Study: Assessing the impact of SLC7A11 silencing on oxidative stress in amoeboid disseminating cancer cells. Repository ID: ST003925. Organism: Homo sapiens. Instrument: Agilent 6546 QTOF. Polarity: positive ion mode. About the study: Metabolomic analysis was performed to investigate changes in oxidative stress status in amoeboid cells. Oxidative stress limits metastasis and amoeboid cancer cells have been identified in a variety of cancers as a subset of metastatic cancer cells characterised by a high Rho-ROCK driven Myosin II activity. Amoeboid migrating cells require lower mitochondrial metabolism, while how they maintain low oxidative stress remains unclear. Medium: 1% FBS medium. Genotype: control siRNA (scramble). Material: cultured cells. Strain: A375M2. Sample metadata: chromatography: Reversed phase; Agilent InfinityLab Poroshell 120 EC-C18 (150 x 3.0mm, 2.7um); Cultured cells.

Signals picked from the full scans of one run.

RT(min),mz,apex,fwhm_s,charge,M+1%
5.23,626.780,5.6e3,17,-,-
5.25,304.065,4.5e3,31,-,-
5.27,376.903,5.2e3,13,-,-
5.28,366.039,7.0e3,24,-,-
5.28,360.029,4.6e3,6,-,-
5.30,353.341,4.6e3,103,-,-
5.32,410.817,7.9e3,132,-,-
5.32,780.754,5.3e3,46,-,-
5.33,802.732,4.3e3,60,-,-
5.37,145.049,1.1e4,9,-,-
5.38,374.903,1.7e4,223,-,-
5.38,327.079,1.3e4,55,-,-
5.38,150.056,1.1e4,13,-,-
5.38,144.101,7.2e3,13,-,-
5.40,590.803,5.8e3,117,-,-
5.40,594.820,4.6e3,21,-,-
5.42,390.859,4.4e3,14,-,-
5.43,102.054,7.1e3,30,-,-
5.43,104.052,6.8e3,10,-,-
5.43,396.873,6.1e3,12,-,-
5.43,182.964,5.3e3,11,-,-
5.45,368.875,2.2e4,13,-,-
5.45,133.031,9.9e3,11,-,-
5.45,764.778,5.6e3,20,-,-
5.45,654.773,4.6e3,16,-,-
5.47,352.909,1.7e4,14,-,-
5.47,352.898,1.4e4,9,-,-
5.47,314.950,1.1e4,12,-,-
5.47,270.975,7.9e3,9,-,-
5.47,544.837,4.8e3,14,-,-
5.48,396.885,8.1e3,57,-,-
5.48,354.887,4.7e3,15,-,-
5.48,254.897,4.5e3,19,-,-
5.50,252.865,9.0e3,65,-,-
5.50,136.024,7.3e3,12,-,-
5.50,272.160,7.2e3,15,-,-
5.50,572.839,4.8e3,15,-,-
5.52,418.867,5.9e3,7,-,-
5.52,356.893,4.4e3,13,-,-
5.53,414.840,9.9e3,132,-,-
5.55,270.875,5.9e3,18,-,-
5.57,230.890,1.0e4,132,-,-
5.58,199.941,5.5e3,54,-,-
5.60,922.006,2.1e4,130,-,-
5.60,121.050,1.8e4,62,-,-
5.62,117.931,1.4e4,129,-,-
5.62,372.870,1.1e4,183,-,-
5.62,252.143,5.8e3,93,-,-
5.62,764.785,5.1e3,87,-,-
5.67,604.791,9.9e3,153,-,-
5.67,314.879,4.4e3,12,-,-
5.68,218.910,6.9e3,129,-,-
5.72,214.927,1.9e4,109,-,-
5.72,198.962,5.8e3,72,-,-
5.75,626.770,7.9e3,139,-,-
5.75,632.791,5.0e3,7,-,-
5.75,215.921,4.8e3,116,-,-
5.77,182.927,5.2e3,13,-,-
5.77,311.312,5.1e3,31,-,-
5.78,124.047,1.2e4,38,-,-
5.78,185.892,4.8e3,16,-,-
5.80,648.753,6.1e3,69,-,-
5.80,802.732,4.8e3,83,-,-
5.82,137.079,2.2e4,39,1,10
5.82,414.849,5.0e3,7,-,-
5.83,118.065,9.7e3,34,-,-
5.83,395.990,8.3e3,34,1,23
5.83,396.893,6.9e3,8,-,-
5.83,923.008,6.5e3,64,-,-
5.83,943.987,5.1e3,40,-,-
5.83,206.929,4.4e3,22,-,-
5.85,273.050,1.7e4,16,-,-
5.85,107.049,1.3e4,35,-,-
5.85,109.064,8.7e3,24,-,-
5.85,117.057,4.4e3,26,-,-
5.87,121.064,1.9e4,34,-,-
5.87,212.879,6.0e3,141,-,-
5.87,226.044,5.9e3,31,-,-
5.88,289.016,1.8e4,12,1,14
5.88,295.032,1.0e4,15,-,-
5.88,464.979,6.8e3,15,-,-
5.90,105.044,1.1e4,32,-,-
5.90,273.039,6.0e3,14,-,-
5.92,251.069,1.3e4,15,-,-
5.92,103.054,8.9e3,25,-,-
5.92,148.047,5.6e3,20,-,-
5.93,137.059,9.9e3,29,-,-
5.93,417.972,5.9e3,29,-,-
5.97,204.062,9.9e3,33,-,-
5.97,282.892,8.5e3,61,-,-
5.97,120.052,6.9e3,31,-,-
5.98,203.222,5.9e3,28,-,-
6.02,396.885,6.9e3,22,-,-
6.03,328.269,4.6e3,34,-,-
6.05,196.916,1.2e4,9,-,-
6.05,396.898,7.5e3,8,-,-
6.07,233.891,6.5e3,29,-,-
6.07,197.924,6.2e3,12,-,-
6.07,420.856,5.0e3,56,-,-
6.07,654.770,4.9e3,13,-,-
6.08,129.138,6.7e3,31,-,-
6.08,642.738,5.7e3,48,-,-
6.08,198.962,5.5e3,22,-,-
6.08,112.112,5.1e3,36,-,-
6.10,394.840,4.4e3,10,-,-
6.10,510.826,4.4e3,77,-,-
6.12,266.927,4.5e3,32,-,-
6.13,967.063,4.8e3,64,-,-
6.17,959.962,7.3e3,62,-,-
6.18,157.081,4.5e3,11,-,-
6.20,246.934,1.5e4,156,-,-
6.20,943.987,4.5e3,24,-,-
6.22,113.071,1.0e4,11,-,-
6.22,236.909,5.8e3,25,-,-
6.22,321.872,5.7e3,12,-,-
6.23,223.068,1.3e4,11,-,-
6.25,201.086,8.6e3,9,-,-
6.25,414.996,4.7e3,10,-,-
6.25,420.855,4.5e3,20,-,-
6.27,196.916,1.2e4,22,-,-
6.27,118.947,8.0e3,63,-,-
6.28,376.892,1.3e4,245,-,-
6.28,406.944,1.2e4,10,-,-
6.28,215.015,9.9e3,9,-,-
6.28,444.892,5.3e3,7,-,-
6.28,550.876,4.5e3,25,-,-
6.30,428.925,6.6e3,8,-,-
6.30,552.856,4.9e3,140,-,-
6.33,126.936,1.3e4,122,-,-
6.33,158.968,7.7e3,38,-,-
6.33,198.962,5.2e3,33,-,-
6.35,414.848,5.3e3,8,-,-
6.37,214.927,1.9e4,22,-,-
6.37,396.894,7.4e3,24,-,-
6.38,588.823,1.1e4,227,-,-
6.38,278.906,8.3e3,135,-,-
6.38,304.886,6.5e3,50,-,-
6.40,396.885,8.4e3,29,-,-
6.43,352.338,1.3e4,150,-,-
6.43,590.803,5.1e3,32,-,-
6.45,224.885,5.9e3,66,-,-
6.47,110.008,8.0e3,75,-,-
6.47,943.992,4.6e3,22,-,-
6.50,923.008,4.6e3,38,-,-
6.57,508.002,6.6e3,20,-,-
6.57,654.769,5.7e3,41,-,-
6.57,406.853,5.4e3,151,-,-
6.58,545.948,6.9e3,69,-,-
6.60,352.934,5.0e3,60,-,-
6.60,255.108,4.8e3,27,-,-
6.62,196.916,1.2e4,7,-,-
6.63,365.941,6.6e3,10,-,-
6.63,394.853,4.6e3,7,-,-
6.63,152.032,4.4e3,13,-,-
6.65,343.959,1.0e4,10,-,-
6.65,216.897,5.0e3,10,-,-
6.67,119.035,6.8e3,8,-,-
6.67,586.029,4.9e3,6,-,-
6.67,567.929,4.7e3,43,-,-
6.68,428.035,1.1e4,8,-,-
6.68,686.095,1.1e4,6,1,28
6.68,129.102,9.7e3,10,-,-
6.68,564.049,9.2e3,6,-,-
6.68,542.066,9.2e3,7,1,24
6.68,127.072,7.9e3,29,-,-
6.68,465.981,7.6e3,7,-,-
6.68,580.015,6.6e3,7,-,-
6.68,228.083,5.6e3,9,-,-
6.70,112.050,1.7e4,4,-,-
6.70,266.110,1.4e4,5,-,-
6.70,271.126,1.3e4,6,-,-
6.70,465.206,1.2e4,4,-,-
6.70,225.084,4.9e3,7,-,-
6.70,150.054,4.8e3,5,-,-
6.70,183.073,4.8e3,5,-,-
6.70,580.011,4.8e3,7,-,-
6.70,266.927,4.6e3,25,-,-
6.72,269.110,1.5e4,8,-,-
6.72,226.068,9.3e3,6,-,-
6.72,143.081,9.3e3,13,-,-
6.72,332.944,6.5e3,25,-,-
6.72,405.207,6.4e3,4,-,-
6.72,204.122,4.7e3,5,-,-
6.73,102.127,8.1e3,4,-,-
6.73,158.153,6.2e3,8,-,-
6.73,508.002,6.2e3,10,-,-
6.75,110.060,1.0e4,25,-,-
6.75,127.058,5.7e3,12,-,-
6.77,124.075,1.7e4,5,-,-
6.77,253.078,7.7e3,7,-,-
6.77,106.065,4.8e3,4,-,-
6.77,229.154,4.8e3,10,-,-
6.77,137.046,4.7e3,6,-,-
6.78,231.097,9.5e3,6,-,-
6.78,486.033,9.3e3,12,-,-
6.78,138.066,5.9e3,6,-,-
6.80,316.087,1.1e4,12,-,-
6.80,154.084,9.0e3,10,-,-
6.80,182.100,5.1e3,10,-,-
6.82,619.164,1.6e4,4,-,-
6.82,641.146,1.3e4,4,-,-
6.82,310.078,9.1e3,11,-,-
6.82,115.075,5.8e3,10,-,-
6.83,176.065,1.2e4,9,-,-
6.83,212.053,7.0e3,5,-,-
6.83,144.065,6.2e3,29,-,-
6.83,370.103,5.7e3,16,-,-
6.83,170.048,4.3e3,5,-,-
6.85,424.100,7.8e3,6,-,-
6.85,529.983,4.7e3,40,-,-
6.85,102.091,4.5e3,8,-,-
6.87,195.112,9.3e3,6,-,-
6.88,169.097,2.0e4,16,-,-
6.88,116.089,8.1e3,13,-,-
6.88,214.154,4.8e3,5,-,-
6.88,198.087,4.3e3,7,-,-
6.92,134.099,1.1e4,9,-,-
6.92,557.967,8.1e3,6,-,-
6.92,119.035,6.9e3,8,-,-
6.92,711.951,6.3e3,5,-,-
6.93,322.075,2.2e4,4,1,13
6.93,535.986,1.9e4,6,1,21
6.93,360.023,1.3e4,5,-,-
6.93,366.040,1.1e4,6,-,-
6.93,304.065,9.1e3,5,-,-
6.93,102.054,8.5e3,7,-,-
6.93,542.001,8.0e3,4,-,-
6.93,194.044,7.9e3,5,-,-
6.93,343.233,6.8e3,6,-,-
6.93,258.060,6.7e3,5,-,-
6.93,276.070,6.2e3,4,-,-
6.93,190.106,5.8e3,10,-,-
6.93,733.924,5.7e3,4,-,-
6.93,140.001,5.6e3,6,-,-
6.93,453.170,5.3e3,8,-,-
6.93,240.049,5.0e3,4,-,-
6.93,520.011,4.8e3,5,-,-
6.93,749.897,4.7e3,4,-,-
6.93,573.935,4.6e3,9,-,-
6.93,755.911,4.4e3,5,-,-
6.95,348.121,1.9e4,22,-,-
6.95,156.076,1.2e4,8,-,-
6.95,162.066,9.7e3,8,-,-
6.95,211.117,6.7e3,15,-,-
6.95,148.060,4.8e3,7,-,-
6.97,105.044,2.1e4,4,-,-
6.97,107.049,1.9e4,4,-,-
6.97,137.059,1.7e4,4,-,-
6.97,103.054,1.3e4,5,-,-
6.97,118.065,1.2e4,5,-,-
6.97,303.105,1.2e4,9,-,-
6.97,108.080,6.0e3,9,-,-
6.97,305.097,5.6e3,5,-,-
6.97,117.057,5.4e3,5,-,-
6.97,237.133,4.8e3,10,-,-
6.98,395.991,1.6e4,5,-,-
6.98,204.062,1.5e4,5,-,-
6.98,110.975,7.0e3,7,-,-
6.98,226.045,5.4e3,4,-,-
6.98,417.972,5.2e3,6,-,-
6.98,435.207,4.9e3,6,-,-
7.00,214.927,1.4e4,6,-,-
7.00,332.943,7.7e3,5,-,-
7.00,508.002,6.3e3,10,-,-
7.00,156.980,5.9e3,5,-,-
7.00,354.924,4.3e3,7,-,-
7.02,457.189,6.3e3,7,-,-
7.03,389.975,1.0e4,11,-,-
7.03,330.034,1.0e4,9,-,-
7.03,632.788,7.4e3,21,-,-
7.03,559.922,6.5e3,7,-,-
7.03,661.996,4.9e3,5,-,-
7.05,367.993,2.2e4,9,1,13
7.05,176.065,1.8e4,10,-,-
7.05,216.054,1.7e4,8,-,-
7.05,301.142,1.3e4,6,-,-
7.05,486.033,1.3e4,5,1,18
7.05,316.087,1.1e4,6,-,-
7.05,310.077,1.0e4,5,-,-
7.05,418.877,1.0e4,127,-,-
7.05,610.806,1.0e4,187,-,-
7.05,543.956,9.1e3,10,-,-
7.05,200.076,8.6e3,8,-,-
7.05,383.959,7.8e3,10,-,-
7.05,477.106,6.5e3,6,-,-
7.05,277.078,6.2e3,6,-,-
7.05,565.937,6.1e3,8,-,-
7.05,170.048,6.1e3,7,-,-
7.05,521.975,5.2e3,8,-,-
7.05,323.125,5.0e3,7,-,-
7.05,170.057,5.0e3,6,-,-
7.05,153.022,4.9e3,5,-,-
7.05,432.236,4.8e3,5,-,-
7.05,285.177,4.4e3,6,-,-
7.05,492.048,4.4e3,4,-,-
7.07,396.895,9.1e3,46,-,-
7.07,499.087,8.5e3,8,-,-
7.07,352.016,7.7e3,12,1,33
7.07,332.023,6.1e3,9,-,-
7.07,594.840,5.2e3,61,-,-
7.07,308.065,5.1e3,9,-,-
7.07,521.067,4.5e3,5,-,-
7.08,440.860,7.7e3,116,-,-
7.08,152.056,5.6e3,10,-,-
7.08,220.944,4.6e3,83,-,-
7.08,581.903,4.4e3,11,-,-
7.10,250.092,6.9e3,5,-,-
7.10,199.070,5.8e3,9,-,-
7.10,298.096,4.6e3,6,-,-
7.12,465.317,1.2e4,6,1,37
7.12,239.101,9.0e3,21,-,-
7.12,339.201,6.0e3,14,-,-
7.13,110.071,1.6e4,6,-,-
7.13,109.063,1.4e4,5,-,-
7.13,193.097,1.3e4,9,-,-
7.13,241.154,9.3e3,7,-,-
7.13,194.117,6.2e3,6,-,-
7.13,420.856,4.9e3,30,-,-
7.13,170.092,4.8e3,4,-,-
7.17,453.317,1.9e4,15,1,33
7.18,355.142,1.8e4,8,1,23
7.18,311.152,1.3e4,5,-,-
7.18,318.964,8.4e3,17,-,-
7.18,249.134,7.5e3,7,-,-
7.18,328.196,6.6e3,6,-,-
7.18,176.979,5.3e3,32,-,-
7.20,182.057,1.5e4,5,-,-
7.20,401.213,9.6e3,10,-,-
7.20,155.081,7.7e3,23,-,-
7.22,190.107,7.3e3,5,-,-
7.22,157.097,5.1e3,17,-,-
7.23,459.022,1.2e4,9,-,-
7.23,183.112,6.8e3,21,-,-
7.23,256.164,5.4e3,6,-,-
7.25,289.076,8.5e3,9,-,-
7.25,481.003,5.6e3,17,-,-
7.25,634.984,5.1e3,7,-,-
7.27,171.112,1.7e4,19,-,-
7.28,249.070,2.0e4,7,1,14
7.28,285.081,1.3e4,14,-,-
7.28,127.059,8.8e3,7,-,-
7.28,153.102,7.4e3,16,-,-
7.28,197.127,6.3e3,8,-,-
7.30,167.081,1.9e4,15,-,-
7.30,232.043,1.9e4,7,1,16
7.30,196.125,1.7e4,9,-,-
7.30,203.064,1.5e4,6,-,-
7.30,487.018,1.4e4,7,-,-
7.30,142.086,1.2e4,14,-,-
7.30,279.072,1.1e4,7,-,-
7.30,110.059,1.0e4,7,-,-
7.30,455.027,1.0e4,13,1,31
7.30,169.133,8.9e3,8,-,-
7.30,160.022,8.1e3,7,-,-
7.30,311.054,7.7e3,5,-,-
7.30,181.105,7.3e3,14,-,-
7.30,317.071,6.8e3,7,-,-
7.30,242.132,6.5e3,15,-,-
7.30,662.981,6.0e3,7,-,-
7.30,477.010,4.8e3,14,-,-
7.30,160.042,4.8e3,7,-,-
7.32,156.065,2.2e4,5,-,-
7.32,213.122,1.5e4,14,-,-
7.32,508.999,5.2e3,10,-,-
7.32,317.067,5.2e3,8,-,-
7.32,167.117,4.5e3,8,-,-
7.33,262.164,1.3e4,11,-,-
7.33,295.125,1.1e4,4,-,-
7.33,269.110,6.4e3,17,-,-
7.33,186.075,5.0e3,6,-,-
7.38,454.180,6.8e3,9,-,-
7.38,173.077,5.3e3,8,-,-
7.40,279.064,5.0e3,9,-,-
7.40,632.787,4.8e3,15,-,-
7.42,159.065,8.4e3,8,-,-
7.42,194.103,8.3e3,8,-,-
7.42,137.036,4.7e3,6,-,-
7.42,504.947,4.5e3,16,-,-
7.42,255.944,4.5e3,62,-,-
7.43,374.916,1.1e4,94,-,-
7.43,198.962,5.5e3,47,-,-
7.43,122.027,4.7e3,8,-,-
7.43,674.890,4.4e3,16,-,-
7.45,197.989,1.0e4,9,-,-
7.45,202.016,1.0e4,6,-,-
7.45,270.059,9.9e3,7,-,-
7.45,636.947,9.8e3,7,-,-
7.45,127.072,6.0e3,36,-,-
7.45,445.005,5.4e3,8,-,-
7.45,231.061,5.4e3,10,-,-
7.45,658.927,5.1e3,11,-,-
7.47,291.037,1.8e4,9,-,-
7.47,156.065,1.6e4,7,-,-
7.47,285.021,1.5e4,8,1,15
7.47,487.017,1.4e4,8,1,25
7.47,210.095,1.4e4,7,1,16
7.47,482.964,1.0e4,14,-,-
7.47,311.054,8.9e3,6,-,-
7.47,317.070,7.7e3,7,-,-
7.47,498.931,6.2e3,16,-,-
